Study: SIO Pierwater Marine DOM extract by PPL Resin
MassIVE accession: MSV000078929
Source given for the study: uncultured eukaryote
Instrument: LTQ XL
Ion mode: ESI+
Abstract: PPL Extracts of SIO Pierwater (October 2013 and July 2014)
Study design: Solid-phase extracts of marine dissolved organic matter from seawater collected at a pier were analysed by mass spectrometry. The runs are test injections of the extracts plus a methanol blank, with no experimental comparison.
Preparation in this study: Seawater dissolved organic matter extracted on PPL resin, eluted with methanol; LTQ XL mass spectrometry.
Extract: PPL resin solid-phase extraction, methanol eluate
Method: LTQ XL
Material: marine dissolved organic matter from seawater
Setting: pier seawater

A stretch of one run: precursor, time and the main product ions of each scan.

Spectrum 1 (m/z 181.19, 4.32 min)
ms2:
  92.9448: 5
  107.0284: 13
  121.1381: 49
  123.0675: 12
  125.0322: 15
  135.1324: 32
  137.0834: 11
  139.1706: 33
  144.8930: 10
  149.0412: 96
  153.1571: 38
  163.0795: 100
  164.1068: 9
  166.1513: 7

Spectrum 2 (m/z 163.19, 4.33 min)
ms2:
  90.9897: 4
  107.0872: 29
  117.0766: 9
  120.0661: 4
  121.1322: 56
  130.9855: 15
  132.9694: 19
  135.0209: 100
  136.1668: 6
  145.0605: 54
  145.9850: 4
  146.9085: 4
  148.1047: 3

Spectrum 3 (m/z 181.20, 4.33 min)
ms2:
  93.0884: 5
  107.1392: 10
  111.0572: 7
  121.0982: 41
  125.1630: 11
  135.1406: 35
  137.0578: 9
  139.0919: 29
  145.1470: 7
  149.0842: 76
  153.0778: 31
  163.0532: 100
  164.1846: 7
  166.1192: 4

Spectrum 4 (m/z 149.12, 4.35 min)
ms2:
  81.0753: 3
  93.0471: 16
  105.1119: 8
  107.1021: 27
  119.0509: 3
  121.0604: 100
  131.1239: 31
  134.0707: 3

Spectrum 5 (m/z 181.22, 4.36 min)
ms2:
  107.1461: 12
  109.1113: 5
  111.1131: 5
  121.0573: 44
  123.0217: 11
  135.0908: 27
  137.1694: 5
  139.0856: 29
  145.1015: 7
  149.0961: 80
  153.0778: 31
  163.0676: 100
  164.0797: 7
  166.0506: 7

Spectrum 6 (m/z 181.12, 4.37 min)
ms2:
  93.0999: 6
  107.0051: 7
  121.0197: 48
  123.1065: 16
  125.0744: 11
  135.1566: 36
  137.1607: 8
  139.0330: 28
  145.1539: 6
  149.0567: 82
  153.0973: 41
  163.0595: 100
  164.1131: 6
  166.1107: 6

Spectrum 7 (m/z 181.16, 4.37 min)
ms2:
  93.1232: 5
  95.1022: 4
  107.1313: 8
  111.0818: 7
  121.0706: 50
  123.0416: 9
  125.1693: 14
  135.0924: 31
  139.1692: 23
  149.1210: 82
  151.1060: 4
  153.0430: 39
  163.0856: 100
  164.1373: 10

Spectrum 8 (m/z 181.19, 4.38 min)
ms2:
  93.0789: 4
  107.0818: 9
  111.1191: 4
  121.1519: 40
  123.0306: 10
  125.1495: 8
  135.1308: 23
  137.0745: 6
  139.1658: 25
  145.1931: 5
  148.9985: 83
  153.0401: 28
  163.0501: 100
  164.1543: 6

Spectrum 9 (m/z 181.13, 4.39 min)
ms2:
  93.0556: 5
  95.1262: 5
  107.0596: 10
  109.1155: 5
  121.1436: 38
  123.1408: 12
  125.1401: 9
  135.0853: 23
  137.1341: 8
  139.1055: 26
  149.0222: 79
  153.0651: 25
  163.0637: 100
  164.1297: 6

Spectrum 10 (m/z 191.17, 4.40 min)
ms2:
  107.0981: 4
  111.0394: 4
  117.0204: 4
  121.1422: 4
  131.1417: 15
  135.1148: 11
  145.1679: 11
  146.9553: 44
  149.1295: 19
  159.1107: 17
  161.1700: 4
  163.1705: 36
  173.0813: 100

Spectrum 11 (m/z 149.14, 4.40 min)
ms2:
  56.9870: 3
  91.1220: 5
  93.1018: 26
  105.1107: 11
  119.0293: 7
  121.0546: 100
  131.0522: 24

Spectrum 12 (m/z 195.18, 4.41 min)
ms2:
  107.0806: 12
  121.0875: 18
  125.1241: 9
  135.0722: 67
  139.1303: 14
  149.1580: 21
  151.0469: 13
  153.1679: 50
  159.0026: 7
  163.0691: 100
  165.0245: 6
  167.1230: 45
  177.0727: 99
  179.9737: 11

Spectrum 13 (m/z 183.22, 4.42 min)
ms2:
  95.1174: 9
  109.1488: 13
  123.1209: 53
  125.1143: 9
  127.1091: 11
  136.9860: 20
  141.0632: 16
  151.0238: 100
  153.0939: 5
  155.0379: 40
  165.0764: 66
  166.1873: 6
  168.1755: 14
  169.0442: 5

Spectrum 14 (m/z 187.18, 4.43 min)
ms2:
  105.0910: 7
  117.1331: 8
  127.0608: 9
  137.0174: 4
  141.1398: 7
  143.1428: 8
  145.1645: 33
  155.1051: 54
  156.9421: 4
  159.1522: 100
  169.0362: 34
  169.9830: 9
  172.1750: 31
  172.9586: 6

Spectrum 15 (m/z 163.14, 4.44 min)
ms2:
  78.9996: 3
  93.0554: 6
  95.0741: 4
  103.1138: 5
  105.1119: 23
  107.0898: 32
  117.0975: 10
  119.1520: 7
  121.0949: 48
  131.1574: 13
  133.0179: 17
  135.1727: 100
  145.1606: 40
  148.1384: 5

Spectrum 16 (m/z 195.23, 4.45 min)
ms2:
  111.1365: 5
  121.1052: 14
  133.1165: 6
  135.0411: 65
  137.1276: 10
  149.1548: 18
  151.1316: 19
  153.0671: 43
  159.1154: 7
  163.1346: 92
  167.0613: 51
  177.0798: 100
  178.1110: 7
  180.1027: 8

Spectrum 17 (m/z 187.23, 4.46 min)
ms2:
  105.0830: 4
  127.0379: 15
  131.1451: 14
  141.1017: 8
  143.0936: 9
  144.0908: 5
  145.1479: 30
  151.1546: 8
  155.0725: 57
  159.0302: 100
  169.0696: 41
  170.1337: 9
  172.0892: 23
  173.0759: 8

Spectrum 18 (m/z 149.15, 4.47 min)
ms2:
  93.0850: 14
  105.0664: 14
  107.1333: 26
  117.0497: 4
  119.1492: 8
  121.0336: 100
  131.1362: 22

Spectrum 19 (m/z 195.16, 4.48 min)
ms2:
  121.1182: 10
  125.1277: 7
  135.1281: 50
  137.1112: 7
  139.1751: 11
  149.1402: 15
  151.0676: 14
  153.0922: 28
  158.9656: 8
  163.0479: 100
  167.1655: 42
  177.2027: 93
  178.0868: 10
  180.0962: 9

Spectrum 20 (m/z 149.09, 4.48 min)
ms2:
  93.1293: 17
  105.0741: 8
  107.0552: 26
  119.0984: 12
  121.0286: 100
  131.1637: 24
  133.9786: 3

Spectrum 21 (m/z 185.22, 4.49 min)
ms2:
  96.9969: 3
  111.0317: 4
  121.1184: 4
  125.1663: 27
  129.1301: 4
  135.0582: 6
  139.0234: 7
  149.1351: 6
  153.0624: 100
  155.1260: 4
  157.1249: 46
  167.0822: 46
  170.0909: 12

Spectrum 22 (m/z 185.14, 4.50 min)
ms2:
  97.0184: 3
  107.0962: 4
  111.1105: 7
  125.1096: 25
  135.1636: 6
  139.1747: 6
  141.0819: 4
  143.1688: 18
  153.1138: 100
  157.0472: 48
  167.1528: 66
  168.1892: 4
  170.0889: 9

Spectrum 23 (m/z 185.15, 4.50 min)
ms2:
  97.1120: 4
  111.0439: 7
  125.1290: 22
  127.1116: 4
  129.0641: 6
  135.1008: 8
  139.1444: 7
  143.1297: 11
  149.1802: 6
  153.0521: 100
  155.1474: 3
  157.0975: 37
  167.1677: 49
  170.1523: 9

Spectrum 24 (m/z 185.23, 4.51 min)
ms2:
  109.1018: 3
  111.0789: 7
  125.1054: 25
  126.8960: 4
  128.9405: 6
  135.0060: 7
  139.1107: 8
  143.1650: 11
  153.0571: 100
  157.0708: 39
  167.0504: 50
  168.1845: 3
  170.2203: 6
  178.1635: 6

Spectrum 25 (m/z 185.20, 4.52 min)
ms2:
  86.0599: 5
  123.0652: 8
  125.1392: 17
  128.9869: 25
  134.9431: 14
  143.0393: 25
  153.0578: 89
  157.0603: 100
  159.0084: 12
  167.0637: 47
  168.1009: 8
  169.0584: 4
  170.1612: 25
  177.8509: 11

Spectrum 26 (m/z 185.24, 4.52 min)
ms2:
  97.0578: 5
  106.9938: 7
  111.0357: 6
  125.1164: 28
  129.1406: 10
  135.1045: 7
  139.1301: 8
  142.0732: 4
  143.0737: 17
  149.0546: 9
  153.0573: 100
  157.0793: 45
  167.1407: 63
  170.1029: 11

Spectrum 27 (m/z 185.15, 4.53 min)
ms2:
  107.1346: 3
  110.9426: 7
  125.1519: 25
  135.0473: 8
  139.1102: 8
  143.0986: 9
  149.1229: 5
  153.1300: 100
  157.0664: 40
  167.1071: 58
  170.1856: 11

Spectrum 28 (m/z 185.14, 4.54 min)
ms2:
  107.1258: 3
  111.0441: 8
  121.1379: 3
  125.0625: 29
  129.1279: 3
  135.1422: 7
  139.1855: 8
  143.1154: 12
  149.1565: 5
  153.0529: 100
  157.0210: 39
  167.0963: 56
  168.1083: 4
  170.1177: 9

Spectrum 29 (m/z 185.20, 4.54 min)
ms2:
  109.1171: 4
  111.1157: 7
  121.1023: 4
  125.0723: 28
  129.0049: 9
  139.1731: 5
  141.1728: 5
  142.1328: 4
  149.1063: 5
  153.1298: 100
  167.0856: 56
  168.1880: 3
  170.0349: 11

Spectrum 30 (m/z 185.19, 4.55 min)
ms2:
  97.1172: 4
  111.1274: 8
  121.1342: 4
  125.1153: 20
  135.1781: 7
  139.1277: 5
  141.0897: 4
  142.1881: 4
  143.0899: 8
  149.1032: 7
  153.1185: 100
  157.0617: 38
  167.1230: 46
  170.1962: 11

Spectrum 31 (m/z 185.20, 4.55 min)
ms2:
  96.9925: 3
  107.1042: 4
  111.0561: 5
  125.1582: 27
  129.1565: 3
  135.1198: 7
  139.1230: 10
  141.1493: 3
  143.0796: 11
  153.1027: 100
  157.1758: 38
  167.0148: 62
  170.2213: 9

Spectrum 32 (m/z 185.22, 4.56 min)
ms2:
  97.0418: 4
  125.1448: 27
  129.1683: 7
  135.1476: 8
  139.1358: 8
  143.1758: 14
  149.1725: 4
  153.0940: 100
  157.0694: 57
  167.0596: 52
  168.1105: 5
  170.1739: 20

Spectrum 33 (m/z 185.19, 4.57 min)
ms2:
  107.0474: 3
  111.1270: 6
  125.1604: 21
  129.1090: 5
  134.9626: 6
  139.0804: 6
  140.9364: 4
  143.1134: 13
  149.0637: 7
  153.0291: 100
  157.0530: 38
  167.1180: 48
  168.1235: 4
  170.0970: 8

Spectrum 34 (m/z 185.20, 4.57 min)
ms2:
  107.1085: 4
  111.0655: 8
  121.1198: 4
  125.0662: 28
  129.1541: 6
  135.0929: 7
  139.0209: 7
  143.0989: 13
  149.1248: 5
  153.0644: 100
  157.1375: 39
  167.1324: 55
  168.0783: 4
  170.1558: 6

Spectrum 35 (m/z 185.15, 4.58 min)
ms2:
  107.1184: 5
  111.0155: 10
  125.0481: 29
  127.1567: 4
  129.1357: 6
  135.0799: 8
  139.1783: 8
  143.1571: 16
  149.1784: 7
  153.0380: 100
  157.0323: 43
  167.0419: 68
  168.1750: 5
  170.1680: 13

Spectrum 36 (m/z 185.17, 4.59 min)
ms2:
  121.1503: 3
  125.1232: 23
  129.1217: 4
  135.1743: 8
  139.0891: 7
  142.0462: 3
  143.0858: 13
  149.1579: 6
  153.1103: 100
  157.0426: 43
  167.1408: 60
  170.2122: 8

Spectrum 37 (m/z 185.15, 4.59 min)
ms2:
  107.1252: 5
  121.0406: 5
  125.1174: 30
  129.1082: 7
  135.1537: 7
  139.1646: 9
  143.1526: 14
  153.0885: 100
  157.0716: 44
  167.0291: 56
  168.1845: 3
  170.1700: 10

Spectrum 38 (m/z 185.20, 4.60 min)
ms2:
  127.1399: 4
  129.0475: 4
  135.1600: 7
  139.1191: 10
  143.1589: 9
  153.1459: 100
  154.1129: 3
  155.0810: 3
  157.2052: 28
  158.0910: 3
  167.1385: 46
  170.1518: 10

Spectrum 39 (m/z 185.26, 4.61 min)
ms2:
  109.0990: 4
  111.0633: 12
  125.1532: 24
  126.1498: 4
  129.1325: 6
  135.1599: 9
  139.1818: 8
  141.0328: 4
  143.1382: 10
  149.0926: 5
  152.9999: 100
  157.1719: 38
  167.1339: 69
  170.2053: 13

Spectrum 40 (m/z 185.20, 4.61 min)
ms2:
  96.9756: 4
  111.0238: 10
  125.0540: 25
  129.1154: 5
  134.9606: 8
  139.1292: 7
  143.1110: 13
  149.1167: 6
  153.0820: 100
  157.0915: 36
  167.1368: 63
  170.1981: 7

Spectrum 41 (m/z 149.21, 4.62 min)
ms2:
  81.0832: 7
  93.1162: 28
  105.0249: 10
  107.1445: 21
  121.1084: 100
  131.1182: 26

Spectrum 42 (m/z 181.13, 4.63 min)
ms2:
  93.1207: 3
  109.0187: 5
  111.0834: 6
  121.1312: 39
  123.1534: 11
  125.0874: 10
  135.1763: 21
  136.8816: 9
  139.1595: 24
  145.1909: 7
  149.0112: 67
  153.1049: 33
  163.0837: 100
  164.0945: 7

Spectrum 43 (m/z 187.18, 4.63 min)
ms2:
  105.0672: 4
  117.0787: 3
  137.1824: 3
  141.1003: 9
  143.1035: 8
  144.0440: 5
  145.1876: 45
  155.0602: 50
  157.0562: 4
  158.1077: 4
  159.0906: 100
  169.0753: 30
  170.1704: 9
  172.1395: 28

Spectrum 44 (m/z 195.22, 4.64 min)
ms2:
  107.0893: 7
  121.1209: 15
  135.0918: 62
  137.1458: 8
  139.1442: 14
  149.1615: 18
  151.1268: 12
  153.1603: 42
  159.0425: 9
  163.0532: 90
  167.0546: 48
  177.0958: 100
  178.1533: 13
  180.0565: 11

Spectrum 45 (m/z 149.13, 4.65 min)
ms2:
  93.0965: 16
  107.0582: 30
  119.1246: 6
  121.1363: 100
  129.1724: 3
  131.0699: 23
  132.8703: 4

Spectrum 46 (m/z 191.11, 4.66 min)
ms2:
  107.0971: 4
  117.0141: 4
  131.0446: 22
  133.1578: 4
  135.0851: 17
  145.1521: 13
  147.0434: 39
  149.0838: 22
  159.1026: 34
  161.1463: 4
  163.0704: 46
  173.0074: 100
  174.1939: 10
  176.2228: 7

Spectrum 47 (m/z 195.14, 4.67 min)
ms2:
  107.1372: 6
  121.1568: 15
  135.1462: 64
  137.1823: 5
  139.0479: 20
  149.0902: 15
  150.9727: 18
  153.1056: 32
  163.0513: 86
  165.2027: 10
  167.1767: 61
  177.0601: 100
  178.1702: 6
  180.1599: 17

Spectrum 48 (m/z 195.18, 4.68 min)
ms2:
  121.1640: 15
  133.1489: 6
  135.0329: 66
  137.1006: 7
  139.1220: 8
  149.1978: 17
  151.1074: 17
  153.1432: 41
  163.1503: 74
  165.1236: 5
  167.1315: 56
  177.1638: 100
  178.1575: 7
  180.1843: 9

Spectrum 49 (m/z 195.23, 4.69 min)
ms2:
  111.1368: 6
  125.0869: 9
  135.0562: 69
  137.1718: 10
  139.1195: 14
  149.0637: 19
  151.1041: 12
  153.0750: 46
  159.0705: 6
  163.1189: 100
  166.9977: 45
  177.0694: 92
  178.1787: 9
  180.2320: 7

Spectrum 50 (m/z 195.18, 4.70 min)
ms2:
  111.0958: 4
  121.0843: 16
  135.0506: 60
  137.0621: 12
  139.1456: 18
  149.1337: 21
  151.0875: 11
  153.0905: 38
  163.0533: 92
  165.1199: 8
  167.0249: 61
  177.1562: 100
  178.2173: 4
  180.2048: 10

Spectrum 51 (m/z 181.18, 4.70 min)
ms2:
  110.9936: 6
  121.0692: 43
  123.1145: 9
  125.0376: 11
  135.0984: 25
  137.1754: 7
  139.0926: 25
  145.1356: 5
  149.0905: 74
  151.1255: 4
  153.0662: 29
  163.0686: 100
  164.1367: 8
  166.1443: 5

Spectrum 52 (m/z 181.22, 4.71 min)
ms2:
  93.0992: 4
  95.1320: 4
  107.1395: 8
  108.9553: 4
  121.0732: 35
  123.1028: 9
  125.1172: 8
  135.1330: 21
  137.1794: 4
  139.0700: 20
  149.1231: 79
  153.1006: 25
  163.0553: 100
  164.0954: 6

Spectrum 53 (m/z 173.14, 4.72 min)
ms2:
  117.0093: 10
  119.0921: 7
  131.0218: 34
  141.1368: 17
  142.9835: 7
  144.0613: 4
  145.1421: 100
  155.1169: 11
  158.1518: 21

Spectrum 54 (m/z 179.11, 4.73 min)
ms2:
  93.0822: 3
  95.0794: 6
  107.0761: 9
  117.0712: 4
  119.0428: 43
  121.0412: 12
  123.0985: 15
  135.0494: 13
  137.1413: 61
  147.1613: 39
  151.0763: 77
  161.0791: 100
  162.0965: 7
  164.1386: 4

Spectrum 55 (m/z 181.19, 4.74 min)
ms2:
  95.1128: 7
  107.1257: 13
  111.0731: 10
  121.0940: 53
  123.1333: 14
  125.0737: 8
  135.1791: 31
  137.1598: 10
  139.1006: 29
  149.0324: 80
  151.1551: 6
  153.0424: 37
  163.0892: 100
  164.1236: 9

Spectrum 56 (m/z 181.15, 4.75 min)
ms2:
  107.1160: 9
  111.1089: 6
  121.0483: 55
  123.0937: 13
  125.0918: 13
  139.0877: 29
  149.0754: 88
  151.1947: 3
  153.0365: 30
  163.0970: 100
  164.1138: 6
  166.1542: 3

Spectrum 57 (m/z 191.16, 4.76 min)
ms2:
  110.9507: 4
  117.1146: 4
  119.1204: 4
  131.0805: 23
  133.0927: 8
  135.1282: 12
  145.1034: 16
  146.9827: 43
  149.1696: 29
  159.1626: 31
  161.1270: 7
  163.1502: 48
  173.0211: 100
  176.2165: 5

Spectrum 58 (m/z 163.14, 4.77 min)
ms2:
  81.0878: 5
  90.9860: 6
  93.0168: 5
  103.0591: 4
  105.0425: 51
  107.1145: 33
  117.0486: 13
  121.0983: 96
  125.1119: 4
  133.1107: 36
  134.1500: 6
  145.0443: 100
  146.1783: 7
  148.1395: 9

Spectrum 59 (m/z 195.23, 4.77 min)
ms2:
  121.1311: 14
  125.1214: 6
  135.1056: 68
  137.1758: 8
  138.8736: 13
  149.0664: 20
  151.1159: 13
  153.1122: 41
  163.0994: 100
  165.1360: 7
  167.0900: 43
  177.1054: 97
  178.1137: 11
  180.2198: 8

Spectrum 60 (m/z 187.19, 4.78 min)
ms2:
  70.1003: 3
  103.1377: 4
  117.0928: 7
  127.0897: 15
  131.1757: 10
  141.1346: 6
  143.1805: 7
  145.1460: 29
  151.1334: 5
  155.1013: 100
  159.0591: 71
  169.1430: 33
  170.1487: 10
  172.0383: 16

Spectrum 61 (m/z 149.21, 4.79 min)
ms2:
  91.1149: 9
  93.0479: 19
  107.1108: 36
  112.9993: 5
  117.1313: 5
  118.9985: 5
  121.0345: 100
  131.0990: 45
  132.8966: 4

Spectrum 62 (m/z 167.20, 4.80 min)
ms2:
  97.0686: 9
  107.1378: 28
  121.0933: 25
  123.1140: 32
  125.0487: 42
  130.9217: 5
  135.0555: 55
  137.1438: 6
  139.0304: 100
  149.1761: 76
  167.1960: 5

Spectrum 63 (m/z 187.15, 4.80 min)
ms2:
  105.0869: 5
  117.1423: 4
  126.9709: 12
  131.1759: 11
  141.1573: 9
  143.1102: 6
  144.1087: 5
  151.0515: 3
  155.1537: 43
  159.0446: 100
  169.0959: 28
  170.1371: 9
  172.1185: 22
  177.8147: 3

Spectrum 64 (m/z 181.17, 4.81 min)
ms2:
  107.1259: 11
  111.0374: 6
  121.1409: 41
  123.0450: 12
  125.1044: 9
  135.1094: 26
  137.1440: 10
  139.1582: 23
  145.1787: 6
  149.0984: 82
  153.1664: 28
  163.0689: 100
  164.1726: 5
  165.9588: 4

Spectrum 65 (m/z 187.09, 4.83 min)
ms2:
  103.0444: 6
  110.0211: 4
  127.0957: 19
  129.0989: 3
  131.1649: 15
  136.9233: 3
  141.1270: 9
  145.1749: 33
  150.9064: 5
  155.1253: 94
  159.1563: 100
  169.0750: 39
  170.1000: 6
  172.1416: 18

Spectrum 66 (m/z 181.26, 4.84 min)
ms2:
  107.1189: 9
  109.0938: 5
  111.0103: 9
  121.1186: 43
  123.1161: 13
  125.1079: 13
  137.1774: 6
  139.0556: 32
  149.0982: 84
  153.0728: 32
  163.0586: 100
  164.1753: 11
  166.1424: 6

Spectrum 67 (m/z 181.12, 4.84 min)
ms2:
  107.0602: 12
  111.1516: 6
  121.1186: 47
  123.1062: 11
  125.1410: 14
  135.1328: 31
  137.0991: 9
  139.1000: 32
  149.1020: 92
  151.1046: 5
  153.0427: 44
  163.0860: 100
  164.2066: 8
  166.0895: 8

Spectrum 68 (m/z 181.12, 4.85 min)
ms2:
  93.0531: 3
  107.1441: 10
  111.0960: 7
  121.1390: 46
  123.0971: 11
  125.1642: 10
  135.0763: 25
  137.0899: 6
  139.1453: 27
  149.0854: 71
  153.1212: 35
  163.0393: 100
  164.1361: 7
  166.1983: 6

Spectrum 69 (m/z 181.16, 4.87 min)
ms2:
  107.1347: 7
  111.0547: 3
  121.0432: 30
  123.0047: 9
  125.1378: 7
  135.0532: 16
  137.1504: 5
  139.1594: 20
  145.1356: 5
  149.0371: 76
  153.1831: 20
  163.0773: 100
  164.0518: 4

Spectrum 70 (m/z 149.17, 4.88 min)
ms2:
  91.0584: 4
  93.1133: 18
  107.1311: 25
  121.0563: 100
  131.1540: 28
  134.0590: 4

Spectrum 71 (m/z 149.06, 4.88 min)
ms2:
  93.1049: 15
  107.1101: 24
  121.1238: 100
  131.0751: 38
  134.0420: 4

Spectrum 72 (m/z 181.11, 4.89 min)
ms2:
  107.0477: 14
  111.1405: 10
  121.1158: 52
  123.1469: 15
  125.1017: 10
  135.1802: 33
  137.1509: 7
  139.0320: 31
  145.1054: 8
  149.0263: 83
  153.0510: 50
  163.0620: 100
  164.0945: 8
  166.1592: 10

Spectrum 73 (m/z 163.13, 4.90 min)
ms2:
  91.0624: 6
  96.9656: 3
  105.0655: 22
  107.1076: 46
  116.9661: 15
  120.1043: 4
  121.0787: 49
  131.1373: 10
  133.0984: 32
  135.0424: 100
  145.1860: 52
  148.1196: 11

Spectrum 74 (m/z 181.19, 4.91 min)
ms2:
  93.0577: 5
  107.0996: 7
  111.1117: 5
  121.0308: 34
  123.1140: 11
  125.0011: 9
  135.1415: 22
  137.1427: 8
  139.0352: 23
  145.1737: 5
  149.1246: 81
  152.9985: 27
  163.0441: 100
  164.1293: 4

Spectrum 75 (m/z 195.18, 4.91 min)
ms2:
  107.1196: 9
  121.0383: 17
  125.1484: 7
  135.1613: 77
  139.1351: 11
  149.1933: 14
  151.0512: 17
  152.1465: 10
  153.0371: 42
  163.1718: 91
  167.0660: 46
  177.1458: 100
  178.1566: 10
  180.1441: 9

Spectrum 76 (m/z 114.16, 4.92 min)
ms2:
  68.0695: 10
  69.0662: 6
  85.0522: 5
  96.1264: 100
  97.1038: 44

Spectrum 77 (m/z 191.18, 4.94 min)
ms2:
  106.9935: 5
  111.0385: 6
  121.1278: 5
  131.1349: 24
  135.1607: 13
  145.0731: 15
  147.0197: 35
  149.1523: 26
  159.1829: 25
  161.1646: 5
  163.1293: 47
  173.0399: 100
  174.0575: 7
  176.1579: 6

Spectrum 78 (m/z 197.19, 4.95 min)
ms2:
  109.0950: 8
  119.0509: 7
  123.1276: 23
  135.0967: 21
  137.1455: 40
  139.0795: 20
  141.0620: 8
  151.0259: 12
  155.1280: 13
  161.0929: 9
  165.0466: 99
  169.0932: 24
  179.1704: 100
  182.2263: 8

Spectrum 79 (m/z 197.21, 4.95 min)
ms2:
  109.1093: 7
  123.1072: 17
  135.1238: 20
  137.0708: 38
  139.1528: 18
  141.1410: 7
  151.1455: 15
  155.1479: 15
  161.1437: 11
  165.0557: 96
  169.0855: 28
  179.1043: 100
  180.1773: 7
  182.0813: 6

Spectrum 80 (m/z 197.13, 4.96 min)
ms2:
  123.0166: 15
  135.1260: 18
  137.0417: 34
  139.0082: 16
  141.1102: 6
  151.0271: 10
  153.1485: 5
  155.0886: 17
  161.1172: 9
  165.1623: 77
  169.0802: 27
  179.1746: 100
  180.1903: 6
  181.9850: 12

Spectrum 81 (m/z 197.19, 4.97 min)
ms2:
  119.1219: 6
  123.0409: 20
  137.0974: 39
  139.1254: 23
  141.1323: 9
  151.1853: 13
  155.1000: 20
  161.1657: 11
  165.0424: 82
  167.0724: 10
  169.0010: 29
  179.1167: 100
  180.1532: 6
  182.2094: 7

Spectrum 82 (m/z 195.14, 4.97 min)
ms2:
  107.1067: 7
  125.0470: 9
  133.0733: 8
  136.9746: 8
  139.1130: 22
  149.1456: 17
  151.0187: 20
  153.1931: 51
  163.1026: 92
  165.1354: 9
  167.0986: 48
  177.0588: 100
  178.0370: 8
  180.0865: 12

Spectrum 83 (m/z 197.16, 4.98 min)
ms2:
  109.0350: 9
  119.1223: 5
  123.1488: 22
  135.1694: 19
  137.1745: 39
  139.1491: 19
  141.1086: 7
  155.1550: 15
  161.1773: 15
  165.0168: 93
  169.1738: 33
  179.0662: 100
  180.2151: 7
  182.1207: 9

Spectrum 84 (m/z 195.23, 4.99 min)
ms2:
  111.0050: 7
  121.1648: 15
  125.1288: 6
  133.1387: 7
  137.1179: 9
  139.1387: 14
  149.1771: 17
  151.0441: 13
  153.1609: 45
  163.0764: 100
  165.1149: 9
  167.0820: 47
  177.1163: 92
  178.1043: 7

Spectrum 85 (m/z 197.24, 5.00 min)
ms2:
  95.0410: 6
  123.0443: 14
  135.0802: 18
  137.0822: 42
  139.0311: 21
  151.1572: 13
  155.1451: 19
  161.1965: 10
  165.1666: 98
  167.1724: 5
  169.1455: 43
  179.1006: 100
  180.0671: 6
  182.1619: 14

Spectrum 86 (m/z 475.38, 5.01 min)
ms2:
  362.3655: 26
  373.3235: 9
  399.2557: 10
  401.2466: 12
  413.3900: 16
  415.2755: 23
  429.2264: 8
  431.2737: 40
  439.3800: 11
  443.2551: 100
  444.2541: 11
  447.3788: 10
  457.2859: 99
  458.4151: 20

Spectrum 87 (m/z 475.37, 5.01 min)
ms2:
  249.2650: 6
  362.3666: 25
  371.1697: 5
  387.4124: 7
  401.2300: 15
  413.3563: 10
  415.2532: 17
  431.2640: 33
  439.3367: 8
  443.2049: 71
  445.3320: 5
  447.3876: 5
  457.3084: 100
  458.4617: 12

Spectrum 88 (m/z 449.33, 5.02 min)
ms2:
  359.2249: 11
  361.3654: 13
  375.3580: 12
  387.3526: 20
  389.3282: 34
  391.2429: 8
  403.2353: 9
  405.3689: 37
  417.2742: 100
  418.3356: 27
  419.3546: 12
  421.3811: 12
  431.2535: 67
  432.3399: 24

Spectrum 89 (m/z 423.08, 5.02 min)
ms2:
  335.3670: 8
  348.3615: 9
  349.3248: 14
  363.2550: 38
  373.2273: 7
  377.2463: 7
  378.3987: 7
  379.2951: 29
  390.1778: 43
  391.2227: 100
  392.3644: 7
  404.2825: 29
  405.3127: 56
  406.3816: 7

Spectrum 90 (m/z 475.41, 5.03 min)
ms2:
  249.2597: 6
  362.3495: 31
  387.4554: 6
  401.2698: 8
  413.3575: 13
  415.3264: 12
  429.3338: 5
  431.3080: 32
  439.3472: 8
  443.3574: 54
  445.3446: 5
  447.3233: 5
  457.3945: 100
  458.4295: 12

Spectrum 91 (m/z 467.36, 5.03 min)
ms2:
  339.2807: 7
  363.2980: 8
  379.2736: 9
  391.3554: 6
  393.2685: 21
  405.3283: 15
  407.2283: 36
  409.2773: 6
  417.3641: 5
  421.1839: 8
  423.2710: 20
  431.3070: 10
  435.2383: 100
  449.2506: 61
